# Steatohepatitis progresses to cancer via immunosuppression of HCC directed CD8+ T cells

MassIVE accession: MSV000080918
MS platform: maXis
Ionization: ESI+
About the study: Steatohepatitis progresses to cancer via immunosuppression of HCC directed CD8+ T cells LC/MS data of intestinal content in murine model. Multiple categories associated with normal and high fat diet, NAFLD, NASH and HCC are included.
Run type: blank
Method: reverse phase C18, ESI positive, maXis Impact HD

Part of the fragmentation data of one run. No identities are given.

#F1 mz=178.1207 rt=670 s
m/e	I [%]
96.0772	5
97.9934	10
119.0454	23
120.0519	8
121.0668	5
171.9468	8
174.0299	6
178.1191	100

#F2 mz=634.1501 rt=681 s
m/e	I [%]
151.0264	3
223.0617	5
224.0709	5
225.0582	9
226.0385	4
227.0408	4
248.9748	4
252.9782	3
282.0463	3
283.0463	4
286.0010	5
298.0836	3
299.0619	6
301.0522	6
356.0713	4
357.0716	4
358.0724	13
373.1060	13
374.0577	3
374.1027	11
404.9295	3
431.0828	4
432.0859	4
433.0854	4
435.2058	4
447.1218	6
449.1041	4
466.5102	4
522.1208	3
536.6766	4
538.8391	3
543.7636	3
602.0844	3
632.4373	5
632.5772	4
634.1488	100

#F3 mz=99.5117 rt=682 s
m/e	I [%]
88.0027	58
92.9485	17
96.0088	23
97.0090	100

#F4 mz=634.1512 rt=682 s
m/e	I [%]
81.0684	3
149.0428	4
208.0396	3
223.0605	11
224.0596	5
225.0426	6
226.0424	7
227.0423	5
228.0460	2
233.7728	3
285.0027	3
289.0090	2
299.0750	5
300.0616	5
301.0558	6
302.0622	4
317.0906	2
327.9950	2
355.0794	5
356.0738	4
357.0672	7
358.0690	8
362.0366	3
373.1025	15
374.0950	13
375.1003	7
428.9624	3
446.1202	2
447.1182	3
449.1154	6
450.1154	3
561.3893	2
562.6779	3
569.6334	3
632.3585	3
634.1505	100

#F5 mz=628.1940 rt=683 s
m/e	I [%]
96.0354	4
167.0542	5
207.0416	5
223.0620	40
224.0615	11
225.0424	21
225.0700	4
226.0406	8
241.0845	4
242.0724	4
266.9962	10
268.9826	9
281.0497	20
285.0081	17
286.0066	5
297.0808	16
299.0600	56
300.0625	6
341.0156	4
344.9700	4
355.0675	44
356.0710	13
357.0720	6
359.0252	8
371.0996	100
372.0987	30
373.1017	13
389.1163	4
429.0743	5
445.1190	23
446.1169	6
447.1075	9
593.1500	5
596.1423	4
624.0601	5
625.3961	5

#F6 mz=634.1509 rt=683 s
m/e	I [%]
114.9994	5
117.9544	4
172.0170	5
223.0620	8
224.0660	13
225.0376	14
225.0631	9
226.0536	4
227.0391	4
241.9679	5
268.0012	5
295.8813	5
300.0484	5
301.0613	6
348.1802	4
356.0689	8
357.0681	12
358.0729	4
364.3132	6
373.0917	9
377.0978	5
382.9041	5
424.7355	4
446.1142	4
447.1070	4
511.9060	4
515.0204	7
522.8632	6
537.6659	4
545.7070	6
579.2947	4
587.1541	4
599.7047	7
619.5517	4
631.8708	5
634.1514	100

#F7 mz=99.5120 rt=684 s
m/e	I [%]
78.9971	38
88.0038	100
97.0066	51

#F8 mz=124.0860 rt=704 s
m/e	I [%]
115.9621	2
124.0851	100

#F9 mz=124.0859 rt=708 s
m/e	I [%]
107.0583	2
124.0861	100

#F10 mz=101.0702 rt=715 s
m/e	I [%]
98.0064	4
101.0703	100

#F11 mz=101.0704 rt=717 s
m/e	I [%]
82.0362	5
89.0064	7
93.9975	2
98.0088	6
98.0759	3
101.0691	100

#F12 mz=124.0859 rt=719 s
m/e	I [%]
80.0497	2
105.0653	1
115.9649	1
116.9718	2
124.0852	100

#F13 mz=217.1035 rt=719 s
m/e	I [%]
82.9434	11
133.9251	8
136.9765	13
151.9410	6
158.9605	10
172.1082	7
174.9554	22
176.9425	11
192.9995	7
217.1055	100

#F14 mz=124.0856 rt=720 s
m/e	I [%]
82.0269	1
109.0488	2
115.9618	1
124.0853	100

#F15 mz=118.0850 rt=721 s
m/e	I [%]
94.9417	5
118.0850	100

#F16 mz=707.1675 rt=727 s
m/e	I [%]
117.0895	7
184.0722	10
223.0651	6
225.0410	5
227.0389	5
283.0452	7
285.0143	7
286.0029	5
299.0551	10
301.0583	8
313.2689	5
351.2213	4
355.0690	6
356.0715	9
357.0667	13
358.0625	5
359.0254	6
371.0977	10
372.1051	8
373.0990	29
375.0861	5
429.0886	14
445.1035	5
446.1210	9
447.1194	19
448.1122	4
551.3357	7
608.3953	5
653.1330	4
663.4592	5
664.4782	4
704.2176	6
704.4858	5
704.8402	4
705.4732	5
707.1713	100

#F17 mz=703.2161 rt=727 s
m/e	I [%]
167.0560	17
223.0640	23
224.0633	10
225.0415	22
226.0400	9
239.0956	10
266.9966	8
268.0026	9
285.0069	15
285.2404	6
297.0825	23
299.0597	44
300.0648	13
301.0614	9
313.2732	6
341.0149	9
355.0692	62
356.0630	22
357.0660	16
358.0661	5
359.0277	23
360.0253	14
361.0327	6
371.0981	100
372.1020	37
373.0925	24
374.1016	12
429.0871	21
430.0885	21
431.0838	8
445.1184	61
446.1235	12
447.1123	14
520.1409	6
651.1434	11
701.4609	7

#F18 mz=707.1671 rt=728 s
m/e	I [%]
223.0628	5
225.0434	5
226.0386	4
226.0588	2
281.0499	3
285.0070	4
299.0658	5
300.0631	4
301.0763	2
313.2820	2
355.0650	7
356.0699	4
357.0618	2
358.0713	2
359.0262	2
360.0273	2
371.0992	4
372.0995	9
373.0670	2
373.1004	13
375.0912	2
429.0945	2
430.0847	3
431.0869	4
445.1126	2
446.1158	3
447.1175	12
467.3122	2
578.5260	2
616.7144	2
664.4490	2
669.1604	2
705.2151	3
705.4583	4
705.5075	2
707.1711	100

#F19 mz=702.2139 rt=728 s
m/e	I [%]
75.0427	12
149.0461	13
223.0594	57
225.0403	47
227.0472	11
266.9989	18
281.0475	34
282.0455	13
283.0325	24
285.0116	58
286.0080	17
297.0827	40
299.0652	71
300.0548	19
301.0580	18
341.0103	22
355.0674	100
356.0688	41
357.0722	17
359.0235	65
360.0259	12
361.0312	17
371.1010	95
372.1044	56
373.0953	24
374.0951	11
429.0880	52
430.0982	13
431.0825	16
445.1215	51
446.1224	16
449.1158	15
519.1584	11
698.4473	22
698.9545	31
702.2237	11

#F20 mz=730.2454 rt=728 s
m/e	I [%]
117.0913	14
158.9837	15
184.0700	15
195.0027	10
204.0863	13
249.0875	10
263.2396	9
298.0894	14
313.2721	19
315.0975	8
339.2878	13
370.7839	8
394.8958	10
420.6785	9
421.0474	9
445.1021	10
451.0000	12
529.2048	12
531.8945	9
552.9835	9
583.5486	10
666.7722	9
668.1760	12
676.4827	17
677.4658	10
680.5431	10
685.4332	24
686.4462	18
726.5515	8
727.0335	14
727.2823	8
727.4769	100
727.9825	83
728.4268	9
728.4777	47
730.2486	62

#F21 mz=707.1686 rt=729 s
m/e	I [%]
117.0917	3
167.0542	4
184.0717	5
207.0300	4
223.0601	6
225.0518	4
226.0384	4
266.9945	7
282.0494	5
286.0123	5
298.0840	3
299.0723	4
301.0536	4
305.8783	3
355.0691	6
356.0691	8
357.0651	5
358.0745	3
371.1010	11
372.0995	7
373.0976	9
374.0954	5
390.7963	3
402.9404	3
431.0952	5
445.1223	7
446.1147	4
446.2795	3
447.1203	5
448.1116	3
495.2626	3
650.6430	3
704.2160	4
704.5031	3
705.6379	3
707.1655	100

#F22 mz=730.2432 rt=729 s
m/e	I [%]
80.9489	4
137.1091	4
149.1319	4
184.0743	14
193.0269	5
223.0398	4
230.0675	4
284.8072	4
310.9433	4
313.2664	6
326.3582	5
419.8722	5
421.2804	6
506.6717	4
524.6430	5
524.7636	5
553.3773	4
565.0602	4
588.1236	4
603.5343	8
609.6102	4
647.5934	5
675.4554	4
685.4219	6
686.3088	4
686.4197	8
686.4547	6
705.9581	5
715.7246	4
726.4963	10
726.8016	5
727.4792	100
727.6719	5
727.9738	72
728.4722	42
728.5789	7

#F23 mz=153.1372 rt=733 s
m/e	I [%]
109.0750	5
117.9566	9
151.0164	12
153.1362	100

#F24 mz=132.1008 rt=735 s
m/e	I [%]
86.0966	76
88.0046	6
97.0076	20
110.0175	6
111.0197	16
115.9652	5
120.0227	7
121.0216	12
121.9658	15
123.9644	6
132.0987	100

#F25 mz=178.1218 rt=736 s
m/e	I [%]
118.9640	4
119.0472	8
137.9225	5
150.0921	3
151.0984	8
153.9328	16
171.9456	3
178.1201	100

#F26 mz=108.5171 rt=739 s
m/e	I [%]
84.9447	71
101.1324	100

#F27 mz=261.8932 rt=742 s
m/e	I [%]
80.9467	51
117.9644	63
159.0717	59
164.1106	56
170.9931	54
175.0554	56
177.0985	54
184.8859	37
216.1510	68
216.8810	54
216.9555	39
219.8922	56
221.1082	98
230.8578	54
237.8949	34
243.8775	66
251.9073	66
257.8790	51
260.0660	66
260.0871	59
260.1653	34
260.2230	100

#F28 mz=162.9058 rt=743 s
m/e	I [%]
81.0335	10
117.9626	5
117.9819	6
119.9685	8
133.9749	22
137.9854	5
162.9054	100

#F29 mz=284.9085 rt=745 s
m/e	I [%]
117.9598	10
162.1093	13
183.0996	16
193.8703	9
216.9231	38
217.9096	18
218.8871	15
220.8648	13
221.8666	19
223.1273	14
230.8597	20
233.8928	31
235.0140	11
235.8908	7
237.8742	9
238.8808	9
239.8728	12
240.0868	11
240.8694	15
240.9182	10
241.0881	9
243.8867	28
244.1192	11
245.8781	10
246.8999	8
251.9116	8
254.8846	11
259.8913	8
260.8991	16
261.8966	100
262.8516	11
263.8975	16
279.9098	28
280.9050	16
281.8728	12
283.2814	11

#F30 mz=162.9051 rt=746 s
m/e	I [%]
86.0633	9
116.9423	6
117.9750	7
128.9632	12
135.9686	6
137.1028	6
143.0034	7
143.9561	7
147.0891	7
148.0857	4
162.9051	100

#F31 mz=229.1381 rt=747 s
m/e	I [%]
121.1036	6
127.9679	4
143.9805	5
159.9678	3
162.0017	6
163.9637	5
165.9560	6
169.0067	7
181.9689	4
184.8843	18
186.9809	7
190.0004	5
206.9920	5
211.1236	6
229.1390	100

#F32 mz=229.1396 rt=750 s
m/e	I [%]
115.9633	5
132.0723	7
145.9473	8
158.9613	8
184.8675	6
184.8863	7
186.9754	4
187.9863	12
188.9775	8
190.1016	12
204.9860	8
210.8860	6
229.1407	100

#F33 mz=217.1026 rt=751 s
m/e	I [%]
80.9490	30
109.0713	12
117.0290	6
133.9306	18
143.0036	5
149.0412	7
151.9391	20
159.0131	7
173.9086	7
174.9532	8
193.9942	7
217.1041	100

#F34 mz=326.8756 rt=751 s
m/e	I [%]
90.9783	35
107.9894	9
115.9660	14
116.9762	8
128.9545	9
158.9627	20
162.9027	8
169.0826	6
184.1939	6
190.8892	8
210.8818	12
212.8744	7
220.8676	7
230.8874	8
233.8353	6
233.8927	11
237.8830	7
243.8843	26
246.8790	6
250.9697	6
254.8633	8
256.8867	8
257.9404	11
261.8940	100
262.8902	20
263.8949	6
265.9340	6
279.9052	23
281.8942	17
282.2740	8
284.8965	8
302.9171	7
304.6913	8
304.9164	8
322.9275	6
325.1913	8

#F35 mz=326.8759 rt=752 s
m/e	I [%]
84.0487	16
90.9786	16
117.9601	10
124.0481	12
157.0762	9
172.9507	9
180.1403	10
186.8335	12
192.8810	12
210.8876	13
212.0494	6
215.9096	8
220.8694	23
228.8655	9
228.8973	13
230.8781	7
233.8970	19
234.8970	12
240.8764	8
243.8879	28
245.8484	9
247.1605	8
247.8900	9
253.9088	7
256.8911	18
258.8221	10
261.8925	100
263.8764	8
266.2557	7
279.9050	14
282.8101	9
284.9077	18
286.9010	9
288.1253	7
322.8941	11
325.2116	12

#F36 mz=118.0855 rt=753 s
m/e	I [%]
116.9619	7
117.1001	8
117.9636	19
118.0853	100
118.1217	16

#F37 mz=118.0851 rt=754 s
m/e	I [%]
93.9593	4
94.9431	7
99.0994	6
104.9368	6
118.0837	100

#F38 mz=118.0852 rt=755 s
m/e	I [%]
116.9703	24
117.0763	14
117.1069	5
117.9584	13
117.9767	12
118.0852	100
118.1166	15

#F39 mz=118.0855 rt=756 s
m/e	I [%]
75.0566	12
76.9355	10
88.0051	14
94.9415	11
118.0844	100

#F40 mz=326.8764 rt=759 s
m/e	I [%]
90.9746	38
101.0188	10
113.1305	11
116.9719	9
118.9609	9
133.9715	8
158.9593	28
176.1188	9
184.8854	10
201.9699	12
204.9787	11
215.8846	17
217.8810	19
217.9076	9
233.8932	17
234.9002	21
235.8871	19
236.9013	10
237.2262	11
241.8714	10
243.8823	25
245.8720	20
251.9050	16
256.8829	10
258.8868	9
261.8961	100
262.8963	16
269.1591	10
279.8941	24
284.9071	12
285.9109	9
289.1609	12
291.1389	8
293.2871	9
322.9148	8
325.2285	11
